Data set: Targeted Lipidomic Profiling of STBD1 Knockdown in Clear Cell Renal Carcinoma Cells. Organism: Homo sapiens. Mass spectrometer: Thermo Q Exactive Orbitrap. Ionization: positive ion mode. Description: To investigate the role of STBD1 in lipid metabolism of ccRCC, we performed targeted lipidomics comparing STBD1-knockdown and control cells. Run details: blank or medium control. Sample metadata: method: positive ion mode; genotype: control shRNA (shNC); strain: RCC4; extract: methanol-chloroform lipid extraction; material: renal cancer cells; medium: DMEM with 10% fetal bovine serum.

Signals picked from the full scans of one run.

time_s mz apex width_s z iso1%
45 239.2246 3.3e5 5 - -
45 202.1073 2.7e5 7 - -
45 270.2160 1.3e5 5 - -
46 357.0879 3.9e5 7 - -
46 388.2541 3.5e5 7 - -
46 344.2279 3.0e5 6 - -
46 205.0971 3.0e5 7 - -
46 327.2014 2.2e5 7 - -
46 283.1749 2.1e5 7 - -
46 203.1390 1.3e5 5 - -
47 261.1308 3.4e5 7 - -
47 276.1422 3.4e5 5 - -
47 316.2118 2.4e5 10 - -
47 243.1827 1.9e5 5 - -
49 229.1048 1.3e5 7 - -
49 239.1488 9.7e4 9 - -
70 300.2894 2.7e5 7 - -
70 433.1773 1.4e5 6 - -
71 456.3659 2.3e5 9 - -
73 428.3135 3.8e5 9 - -
73 478.4105 1.6e5 8 - -
73 317.3161 1.5e5 6 - -
73 283.1747 4.3e4 14 - -
74 500.2782 7.9e4 11 - -
74 233.1898 5.2e4 12 - -
76 256.2995 2.1e5 9 - -
76 612.5920 1.7e5 6 - -
76 620.4368 1.6e5 9 - -
76 422.3029 1.4e5 22 - -
76 664.4617 1.3e5 8 - -
76 266.1711 1.3e5 8 - -
76 708.4883 1.3e5 8 - -
76 281.2477 4.6e4 14 - -
77 346.3137 4.3e5 8 - -
77 404.3369 3.5e5 11 1 25
77 633.5711 3.1e5 6 - -
77 611.5892 2.5e5 6 - -
77 284.2944 2.5e5 11 - -
77 616.4626 1.4e5 9 - -
77 572.4362 1.2e5 8 - -
